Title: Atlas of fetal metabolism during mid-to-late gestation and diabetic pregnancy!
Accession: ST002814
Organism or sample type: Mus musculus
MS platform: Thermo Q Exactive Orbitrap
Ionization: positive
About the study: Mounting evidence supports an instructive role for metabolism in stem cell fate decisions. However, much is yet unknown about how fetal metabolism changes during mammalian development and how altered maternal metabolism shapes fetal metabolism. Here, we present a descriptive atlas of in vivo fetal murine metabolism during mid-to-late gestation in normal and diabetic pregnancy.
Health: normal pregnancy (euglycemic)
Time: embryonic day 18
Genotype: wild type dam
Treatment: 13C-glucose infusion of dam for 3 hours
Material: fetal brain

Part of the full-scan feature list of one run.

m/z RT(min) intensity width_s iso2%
121.087 4.69 4.9e4 29 -
186.112 4.69 4.4e4 38 -
121.058 4.69 4.1e4 13 -
132.111 4.69 4.0e4 45 -
455.223 4.69 4.0e4 29 -
204.138 4.69 3.9e4 19 -
244.089 4.69 3.2e4 22 -
352.198 4.69 2.5e4 19 -
117.066 4.69 1.6e4 16 -
197.981 4.69 1.6e4 16 -
187.058 4.69 1.4e4 22 -
204.043 4.74 1.8e5 19 -
204.198 4.74 1.8e5 16 12
118.069 4.74 1.2e5 19 -
132.081 4.74 9.9e4 19 -
190.082 4.74 9.2e4 29 -
118.095 4.74 7.3e4 10 -
132.112 4.74 6.4e4 26 -
204.142 4.74 5.4e4 38 -
132.092 4.74 4.9e4 32 -
346.110 4.74 4.8e4 32 -
514.311 4.74 4.7e4 35 -
174.112 4.74 4.4e4 35 -
204.100 4.74 3.8e4 32 -
201.196 4.74 2.7e4 19 -
292.102 4.74 2.7e4 29 -
206.162 4.74 2.5e4 29 -
152.070 4.74 2.5e4 41 -
405.199 4.74 2.0e4 29 -
333.168 4.74 1.8e4 48 -
299.171 4.74 1.7e4 29 -
409.068 4.74 1.6e4 22 -
310.139 4.74 1.5e4 29 -
118.103 4.79 1.5e5 26 -
400.182 4.79 8.0e4 29 -
204.159 4.79 7.4e4 32 -
150.051 4.79 7.1e4 32 -
202.118 4.79 6.2e4 35 -
413.141 4.79 4.8e4 32 -
274.091 4.79 3.1e4 38 -
